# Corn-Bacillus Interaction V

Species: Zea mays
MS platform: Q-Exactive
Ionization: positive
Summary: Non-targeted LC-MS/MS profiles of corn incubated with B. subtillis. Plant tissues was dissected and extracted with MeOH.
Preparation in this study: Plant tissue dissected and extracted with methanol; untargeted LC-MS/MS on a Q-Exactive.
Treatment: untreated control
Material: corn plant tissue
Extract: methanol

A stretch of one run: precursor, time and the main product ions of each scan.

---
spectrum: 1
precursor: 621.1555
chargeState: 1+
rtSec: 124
mz_array: [166.050,184.172,185.019,185.042,186.048,194.045,203.053,216.030,231.048,232.051,287.055,288.058,329.061,371.066,379.087,396.090,397.093]
intensity_array: [4,4,4,100,7,6,18,4,64,6,32,6,3,4,4,74,14]

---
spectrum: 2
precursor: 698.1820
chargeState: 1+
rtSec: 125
mz_array: [160.037,248.053,249.056,258.029,385.100,473.116,474.119]
intensity_array: [6,100,12,4,5,17,4]

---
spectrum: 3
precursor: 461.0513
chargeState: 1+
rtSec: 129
mz_array: [84.960,102.970,166.050,194.013,209.000,212.023,215.023,224.023,227.010,228.018,240.018,241.024,242.034,258.028,268.013,277.997,296.007,387.050]
intensity_array: [100,24,29,24,18,22,13,79,10,17,62,13,43,46,16,70,50,15]

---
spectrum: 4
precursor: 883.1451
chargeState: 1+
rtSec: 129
mz_array: [84.960,102.970,120.981,194.012,209.000,212.023,214.015,215.023,222.992,224.023,240.018,241.002,241.023,242.034,258.028,268.013,277.997,296.007]
intensity_array: [100,24,11,12,5,11,11,5,7,27,42,10,5,15,34,7,22,21]

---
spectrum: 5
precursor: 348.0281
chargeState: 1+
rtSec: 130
mz_array: [151.979,164.034,181.990,209.985,210.988,212.001,212.985,221.985,225.980,237.980,239.996,243.973,255.990,265.974,283.985,285.985,307.001,325.012]
intensity_array: [16,8,38,100,10,16,13,19,10,23,41,8,41,35,10,11,21,12]

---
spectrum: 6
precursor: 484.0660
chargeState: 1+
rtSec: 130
mz_array: [84.960,102.970,166.050,194.013,209.000,212.023,224.023,225.027,227.010,236.003,240.018,241.023,242.034,258.028,268.013,277.997,279.000,296.007]
intensity_array: [100,23,26,26,20,22,83,11,13,19,61,12,42,47,18,91,13,64]

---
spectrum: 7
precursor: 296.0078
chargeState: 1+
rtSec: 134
mz_array: [84.960,88.113,102.970,120.981,147.046,176.941,200.030,204.936,209.022,211.064,222.994,232.928,246.039,250.939,256.020,274.030,277.997,296.007]
intensity_array: [100,5,22,10,6,5,22,6,4,12,4,31,5,20,50,14,9,22]

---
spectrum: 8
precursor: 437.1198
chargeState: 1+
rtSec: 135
mz_array: [110.061,122.061,138.055,139.040,139.061,147.046,149.025,155.035,166.050,167.056,203.072,204.935,208.063,230.084,258.033,258.081,276.091,303.101]
intensity_array: [12,4,58,15,6,7,12,4,100,7,7,5,5,5,4,14,4,5]

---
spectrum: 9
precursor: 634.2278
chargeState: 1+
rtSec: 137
mz_array: [93.034,106.041,121.065,125.060,149.060,150.063,153.091,177.055,178.058,181.086,182.090,198.053,209.081,210.085,216.064]
intensity_array: [11,7,13,7,38,4,13,33,4,28,3,10,100,15,26]

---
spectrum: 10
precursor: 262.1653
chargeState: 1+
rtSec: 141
mz_array: [84.960,85.029,102.970,120.981,150.057,166.052,168.139,178.051,186.149,187.153,209.987,231.080,235.071,241.005]
intensity_array: [100,7,27,13,3,10,30,4,80,12,4,7,11,4]

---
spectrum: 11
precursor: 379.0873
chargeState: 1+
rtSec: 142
mz_array: [83.011,95.010,96.018,97.026,111.042,113.021,114.030,125.021,127.037,128.045,139.037,141.052,157.047,158.056,169.047,186.050,216.028,379.088]
intensity_array: [18,55,41,62,10,53,11,40,44,16,13,58,51,9,100,11,12,19]

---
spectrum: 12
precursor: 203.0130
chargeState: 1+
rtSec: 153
mz_array: [118.023,118.086,127.029,141.026,150.031,159.036,198.008]
intensity_array: [7,4,17,53,100,7,7]

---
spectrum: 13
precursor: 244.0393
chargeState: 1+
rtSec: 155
mz_array: [86.097,179.997,197.982,198.007,199.010,216.018,221.024]
intensity_array: [4,24,3,100,6,17,4]

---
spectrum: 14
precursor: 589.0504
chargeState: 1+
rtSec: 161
mz_array: [98.977,116.987,303.050,341.004,359.007,377.018,378.021,395.029,396.032,419.028,443.036,503.050,504.054,521.060,527.050]
intensity_array: [4,4,7,4,13,100,21,25,5,5,3,22,7,7,10]

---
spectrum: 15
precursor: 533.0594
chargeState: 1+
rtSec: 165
mz_array: [179.049,287.055,325.008,343.013,344.017,360.960,360.981,361.023,362.027,379.033,429.048,431.188,487.054,488.058,505.067]
intensity_array: [4,13,4,15,4,3,4,100,19,19,4,6,33,9,6]

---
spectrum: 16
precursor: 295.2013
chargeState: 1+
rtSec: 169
mz_array: [81.070,84.960,102.093,123.118,138.080,143.096,151.088,158.930,176.941,186.925,202.110,204.933,214.921,222.945,232.907,232.928,250.938,295.201]
intensity_array: [3,5,2,2,3,2,4,2,4,2,2,6,4,4,2,30,18,100]

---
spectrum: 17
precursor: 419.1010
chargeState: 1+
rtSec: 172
mz_array: [121.066,138.057,166.050,231.141,249.148,250.155,287.026,287.055,288.058,376.260]
intensity_array: [6,8,30,7,32,3,5,100,22,9]

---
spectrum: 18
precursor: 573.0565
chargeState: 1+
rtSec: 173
mz_array: [98.976,116.987,140.070,287.055,325.008,343.013,344.022,361.023,362.027,379.034,380.043,403.034,487.055,488.060,505.066,511.056]
intensity_array: [3,4,3,6,3,17,3,100,19,18,4,6,20,6,5,9]

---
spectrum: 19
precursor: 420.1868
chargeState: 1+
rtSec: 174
mz_array: [121.065,133.066,136.063,185.135,196.062,203.146,213.131,224.059,231.138,233.156,249.091,249.125,249.148,250.152,259.136,331.032,367.145,375.008]
intensity_array: [13,8,8,8,4,9,11,9,18,4,5,6,100,16,7,9,7,13]

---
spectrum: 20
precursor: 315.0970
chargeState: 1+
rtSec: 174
mz_array: [84.045,217.032,217.061,218.064,287.059,298.238,315.097]
intensity_array: [6,3,100,14,4,5,22]

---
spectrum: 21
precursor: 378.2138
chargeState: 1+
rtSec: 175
mz_array: [84.045,136.062,137.067,193.125,258.110,278.179,290.136,291.143,310.201,334.206,361.249]
intensity_array: [3,100,5,7,8,4,27,4,16,4,7]

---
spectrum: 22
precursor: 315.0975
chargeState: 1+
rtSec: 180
mz_array: [217.061,218.064,315.097]
intensity_array: [100,15,26]

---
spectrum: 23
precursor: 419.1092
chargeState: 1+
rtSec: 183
mz_array: [95.049,110.060,111.044,123.044,138.055,139.039,140.042,150.057,166.050,167.053,194.045,249.149]
intensity_array: [3,10,6,3,26,40,3,4,100,10,7,6]

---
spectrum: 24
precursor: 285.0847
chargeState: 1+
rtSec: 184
mz_array: [84.960,92.048,98.060,120.042,147.046,188.032,189.038,216.027,217.031,222.904,240.915,285.084]
intensity_array: [3,5,11,26,5,33,3,62,8,4,4,100]

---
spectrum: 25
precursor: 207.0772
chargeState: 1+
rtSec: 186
mz_array: [84.960,102.970,120.981,125.986,143.997,149.060,162.008,166.050,167.053]
intensity_array: [77,16,7,13,34,5,4,100,11]

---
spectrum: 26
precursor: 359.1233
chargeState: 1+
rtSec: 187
mz_array: [86.097,106.050,107.050,119.087,146.058,156.104,163.113,166.052,176.108,178.084,196.097,206.931,211.114,221.090,222.096,224.943,311.151,336.894]
intensity_array: [3,21,4,4,24,10,5,4,3,18,9,3,4,100,13,9,13,3]

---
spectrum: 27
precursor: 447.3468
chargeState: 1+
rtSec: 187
mz_array: [133.102,139.019,161.808,241.933,269.059,285.087,287.055,301.122,317.097,447.344]
intensity_array: [6,6,6,5,7,11,100,13,11,8]

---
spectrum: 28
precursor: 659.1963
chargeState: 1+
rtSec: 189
mz_array: [209.083,315.050,316.062,329.065,331.081,332.084,497.146,498.157]
intensity_array: [3,8,4,10,100,19,26,9]

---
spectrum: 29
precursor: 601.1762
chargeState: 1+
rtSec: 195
mz_array: [138.056,166.050,167.055,177.055,177.068,181.089,194.048,209.083,221.056,242.086,258.079,286.074,299.070,329.071,330.071,341.083,359.086,360.095]
intensity_array: [6,100,4,5,7,4,16,11,32,3,6,4,4,14,4,6,29,4]

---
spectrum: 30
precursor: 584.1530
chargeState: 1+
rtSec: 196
mz_array: [110.061,138.055,150.056,166.050,167.055,177.068,184.075,193.063,194.046,221.056,222.062,230.083,258.079,275.107,285.092,286.071,293.058,359.094]
intensity_array: [7,34,18,100,6,24,19,8,8,70,9,6,10,8,8,35,6,6]

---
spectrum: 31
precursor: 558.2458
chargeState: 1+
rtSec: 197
mz_array: [166.051,208.137,231.128,231.149,232.156,263.139,264.143,265.101,309.087,393.202,394.205]
intensity_array: [7,4,6,100,17,40,8,4,9,72,18]

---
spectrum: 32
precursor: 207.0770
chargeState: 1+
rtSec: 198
mz_array: [84.960,102.970,120.981,125.986,143.997,149.060,162.007,166.050,167.053]
intensity_array: [82,17,7,14,37,5,4,100,11]

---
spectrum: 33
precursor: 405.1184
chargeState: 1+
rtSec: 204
mz_array: [86.097,136.063,194.045,195.051,246.173,315.050,316.058,331.081,332.084,405.119]
intensity_array: [4,8,53,11,7,16,7,100,23,52]

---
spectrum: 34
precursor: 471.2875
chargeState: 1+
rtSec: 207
mz_array: [89.060,109.102,137.025,147.046,165.093,225.094,237.094,239.109,242.098,244.111,339.200,349.187,367.196,402.228,403.230,404.239,471.294]
intensity_array: [5,3,17,3,3,5,5,4,11,3,7,5,12,100,36,3,6]

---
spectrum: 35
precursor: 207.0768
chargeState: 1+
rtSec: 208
mz_array: [84.960,102.970,120.981,125.986,143.997,149.060,162.008,166.050,167.053,194.045]
intensity_array: [93,19,8,17,44,5,4,100,11,6]

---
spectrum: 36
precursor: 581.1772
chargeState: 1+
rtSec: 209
mz_array: [102.975,137.024,138.029,138.056,152.072,160.132,162.876,184.075,208.136,218.155,224.129,260.094,276.765,280.118,281.126,370.135,388.146,416.134]
intensity_array: [3,35,6,4,6,4,4,11,23,3,28,6,3,100,21,22,17,29]

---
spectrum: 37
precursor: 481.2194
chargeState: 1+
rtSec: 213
mz_array: [81.071,111.045,137.060,138.065,140.070,161.098,175.113,203.182,213.167,231.178,249.189,277.179,278.188,295.195,296.197,351.216,352.222,355.148]
intensity_array: [15,16,83,6,5,6,9,6,6,20,16,100,19,29,5,62,23,5]

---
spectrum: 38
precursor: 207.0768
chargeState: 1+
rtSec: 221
mz_array: [84.960,102.970,120.981,125.986,143.997,149.060,162.008,166.050,167.053]
intensity_array: [99,19,7,18,42,5,4,100,10]

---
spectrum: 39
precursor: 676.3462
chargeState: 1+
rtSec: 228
mz_array: [145.062,170.102,231.044,272.118,273.128,277.220,334.219,352.235,409.257,426.267,511.284,512.297,529.294,530.299,531.301,583.316,601.328,640.335]
intensity_array: [5,37,15,17,7,13,13,4,11,17,13,7,100,43,5,10,10,5]

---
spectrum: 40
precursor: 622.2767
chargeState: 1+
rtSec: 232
mz_array: [203.043,221.053,251.064,278.074,279.063,287.060,288.058,347.166,349.181,350.185,475.225,493.234,494.237,495.238,577.257,604.270,605.260,622.277]
intensity_array: [6,9,7,19,4,4,6,5,32,6,11,88,29,5,7,9,4,100]

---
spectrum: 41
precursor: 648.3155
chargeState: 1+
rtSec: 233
mz_array: [76.022,144.012,162.022,177.036,179.049,194.047,231.047,233.063,337.187,348.203,371.163,380.232,483.252,484.259,501.263,502.265,503.207,573.294]
intensity_array: [7,7,28,15,36,13,21,20,13,14,29,25,31,9,100,34,18,15]

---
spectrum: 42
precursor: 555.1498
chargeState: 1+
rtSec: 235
mz_array: [140.070,145.030,153.020,169.051,177.055,181.052,208.076,256.076,284.068,299.054,312.067,315.055,316.061,329.066,330.077,331.081,332.090,555.148]
intensity_array: [6,16,6,7,75,18,18,18,47,67,17,17,6,63,31,100,19,68]

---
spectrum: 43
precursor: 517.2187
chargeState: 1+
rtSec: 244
mz_array: [134.983,137.061,147.045,201.129,271.062,277.183,305.107,349.205,405.176,405.225,406.228,407.235,517.215]
intensity_array: [4,9,4,4,3,4,4,14,5,100,28,4,22]

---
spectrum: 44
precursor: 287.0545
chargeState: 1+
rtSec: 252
mz_array: [81.071,84.960,90.977,95.086,105.071,119.087,123.118,124.089,133.103,153.020,165.020,165.116,202.109,220.935,222.902,240.102,240.914,287.055]
intensity_array: [1,1,19,1,1,1,3,2,2,1,1,3,1,4,1,1,3,100]

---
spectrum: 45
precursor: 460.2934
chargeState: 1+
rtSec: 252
mz_array: [136.062,137.066,460.292]
intensity_array: [100,6,33]

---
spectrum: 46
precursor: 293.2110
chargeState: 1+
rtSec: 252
mz_array: [81.070,91.055,93.071,95.049,95.086,105.070,107.087,109.103,119.086,121.103,123.118,133.103,145.103,147.119,151.114,275.200,276.208,293.215]
intensity_array: [71,32,33,65,44,38,33,35,33,24,23,25,24,28,23,100,25,66]

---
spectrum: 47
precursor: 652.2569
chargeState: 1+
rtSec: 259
mz_array: [191.018,201.021,219.033,222.058,235.009,255.032,268.065,286.076,294.045,312.050,313.056,328.107,330.060,363.186,379.163,523.213,577.236,652.258]
intensity_array: [11,15,12,5,5,14,15,13,12,100,5,20,20,8,20,21,12,73]

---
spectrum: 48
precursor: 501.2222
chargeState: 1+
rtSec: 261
mz_array: [79.055,81.071,93.070,105.071,133.103,134.983,140.069,293.214,333.209,389.230,390.233,391.243,407.245,418.659,501.222]
intensity_array: [5,3,4,3,4,13,4,5,5,100,29,6,4,3,31]

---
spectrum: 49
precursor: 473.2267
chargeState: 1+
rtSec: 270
mz_array: [121.066,149.000,347.180,347.227,348.231,386.203]
intensity_array: [4,64,7,100,31,9]

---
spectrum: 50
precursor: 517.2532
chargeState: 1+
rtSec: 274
mz_array: [83.086,134.982,349.235,398.194,405.261,406.265,407.268,423.272,430.219,517.254]
intensity_array: [3,8,7,4,100,27,4,4,4,27]

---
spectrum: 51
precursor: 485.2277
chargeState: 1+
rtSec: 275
mz_array: [81.071,90.977,93.071,95.086,105.071,107.086,131.087,134.982,246.189,275.205,350.895,371.156,373.235,374.238,375.251,391.251,469.242,485.228]
intensity_array: [5,5,5,5,4,4,4,27,4,6,4,4,100,26,5,4,20,24]

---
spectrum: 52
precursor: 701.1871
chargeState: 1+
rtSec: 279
mz_array: [119.049,147.044,148.047,181.050,331.081,332.084,371.113,372.116]
intensity_array: [9,100,10,16,17,4,24,6]

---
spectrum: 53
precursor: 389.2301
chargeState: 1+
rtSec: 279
mz_array: [121.066,149.023,167.034,193.123,229.074,269.110,349.169,367.185]
intensity_array: [4,100,10,9,7,4,13,4]

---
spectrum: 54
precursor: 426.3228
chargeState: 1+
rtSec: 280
mz_array: [81.071,133.065,182.154,202.111,232.932,268.190,269.194,326.275,426.321]
intensity_array: [6,15,15,9,6,100,21,8,81]

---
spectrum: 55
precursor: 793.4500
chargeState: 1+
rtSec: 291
mz_array: [379.246,380.249,437.193,438.197,439.200]
intensity_array: [16,4,100,29,3]

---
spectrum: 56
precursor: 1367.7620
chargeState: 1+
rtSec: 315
mz_array: [81.070,95.086,134.982,337.273,338.277,359.256,471.248,472.251]
intensity_array: [3,4,49,21,4,7,100,22]

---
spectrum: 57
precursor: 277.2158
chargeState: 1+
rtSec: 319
mz_array: [79.054,81.070,91.054,93.070,95.086,105.070,107.086,109.101,119.086,121.101,133.103,135.117,147.117,149.023,149.133,161.133,163.114,235.169]
intensity_array: [64,70,32,100,66,35,69,38,37,73,38,67,35,60,37,31,29,45]

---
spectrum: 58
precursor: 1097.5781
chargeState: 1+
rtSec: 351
mz_array: [545.254,546.257,547.273,573.250,574.266,605.276,606.280,623.286,624.290,625.305]
intensity_array: [82,29,5,15,6,55,24,100,48,6]

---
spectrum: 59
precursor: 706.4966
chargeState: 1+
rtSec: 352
mz_array: [327.078,383.141,384.144,439.203,440.207,495.266,496.269,551.328,552.332,576.507,577.510,607.391,608.395,663.454,664.457]
intensity_array: [10,26,5,50,12,100,26,54,16,6,3,54,20,36,14]

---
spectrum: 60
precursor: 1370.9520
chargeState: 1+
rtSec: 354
mz_array: [327.077,383.141,384.144,439.203,440.206,495.266,496.269,551.328,552.331,607.391,608.395,609.397,663.454,664.457,665.459,708.509,709.516]
intensity_array: [5,17,4,44,12,92,30,52,19,60,23,3,100,46,5,9,5]

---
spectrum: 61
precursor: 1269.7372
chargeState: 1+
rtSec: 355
mz_array: [460.224,461.232,547.270,548.273,607.291,608.294,609.297]
intensity_array: [3,5,28,11,100,39,4]

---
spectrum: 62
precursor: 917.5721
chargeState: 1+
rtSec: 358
mz_array: [503.249,521.225,537.257,547.242,551.266,552.270,563.239,565.246,579.256,580.261,595.264,607.268,609.249,621.274,639.283,640.272,641.262,917.575]
intensity_array: [6,5,6,12,100,45,11,22,22,12,10,11,17,13,41,22,31,22]

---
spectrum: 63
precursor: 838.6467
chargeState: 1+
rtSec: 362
mz_array: [81.071,87.045,89.060,95.086,102.068,117.092,124.082,146.095,190.122,409.169,500.329,501.329,658.586,838.638]
intensity_array: [1,1,1,1,1,2,1,1,1,2,2,1,1,100]

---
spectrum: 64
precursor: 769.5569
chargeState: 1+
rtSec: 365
mz_array: [184.073,242.154,243.141,260.164,261.151,262.253,270.149,288.159,289.166,306.169,307.176,316.154,334.165,335.168,352.176,353.180,408.238,409.242]
intensity_array: [5,20,9,21,6,5,23,38,7,29,6,21,100,20,99,22,42,12]

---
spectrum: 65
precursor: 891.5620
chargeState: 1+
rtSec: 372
mz_array: [423.218,424.222,481.222,483.242,495.239,496.248,509.229,525.248,527.266,569.267,570.261,571.255,572.258,612.258,613.264,614.268,849.553,891.561]
intensity_array: [81,32,10,13,19,19,18,10,16,23,31,77,29,85,100,33,15,19]

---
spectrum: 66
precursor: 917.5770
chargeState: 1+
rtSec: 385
mz_array: [465.230,503.244,504.248,521.255,547.235,552.273,565.245,566.251,579.261,580.264,606.248,607.255,608.257,639.282,640.286,885.552,886.557,917.580]
intensity_array: [25,100,35,34,23,35,68,30,69,38,21,49,21,78,42,40,32,37]

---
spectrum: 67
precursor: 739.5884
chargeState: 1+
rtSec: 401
mz_array: [81.070,95.086,216.139,217.125,218.154,234.149,244.133,262.144,272.128,280.154,290.138,306.278,308.149,309.152,326.160,551.504,552.505,599.506]
intensity_array: [5,8,15,5,5,11,18,21,5,10,19,7,100,21,15,25,7,5]

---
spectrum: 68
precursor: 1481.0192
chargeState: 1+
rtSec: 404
mz_array: [539.166,539.242,540.245,541.247,609.449,610.464,615.267,893.558,894.560,895.577]
intensity_array: [3,100,49,8,12,7,6,16,13,5]

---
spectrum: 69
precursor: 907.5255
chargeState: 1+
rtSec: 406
mz_array: [525.225,526.241,553.139,553.221,554.224,555.231,628.254,629.242,630.245,907.534]
intensity_array: [11,3,4,100,42,5,3,13,7,6]

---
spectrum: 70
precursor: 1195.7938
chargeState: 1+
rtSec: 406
mz_array: [83.049,107.049,149.062,163.112,164.115,205.122,219.174,220.178,549.247,550.254,563.228,564.230,619.291,620.294,675.354,729.288,731.416,732.423]
intensity_array: [13,25,11,46,11,17,100,25,23,14,50,26,21,13,18,13,16,11]

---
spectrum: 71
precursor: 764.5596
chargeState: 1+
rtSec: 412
mz_array: [80.055,81.070,89.060,97.066,102.068,109.102,117.092,124.082,133.087,134.983,146.095,168.109,394.791,482.313,577.528,602.524,746.564,764.565]
intensity_array: [1,1,1,1,1,1,1,2,1,2,1,1,1,2,1,1,1,100]

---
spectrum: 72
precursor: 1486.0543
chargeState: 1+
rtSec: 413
mz_array: [539.241,540.245,615.261,893.554,894.559]
intensity_array: [100,29,6,15,8]

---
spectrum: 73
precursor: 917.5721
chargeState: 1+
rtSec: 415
mz_array: [503.244,504.248,547.235,551.268,552.272,565.245,577.208,579.258,580.260,589.244,590.248,606.248,607.255,608.258,639.273,640.270,885.555,886.560]
intensity_array: [46,16,29,34,32,30,20,48,18,48,19,50,100,39,44,23,44,30]

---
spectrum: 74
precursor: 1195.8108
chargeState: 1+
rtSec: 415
mz_array: [107.049,149.060,163.112,219.175,220.178,533.253,549.251,550.256,563.228,564.232,619.290,620.297,675.354,676.358,729.295,731.428,732.418,1195.794]
intensity_array: [20,13,37,100,23,18,28,18,58,29,26,15,27,16,19,18,18,13]
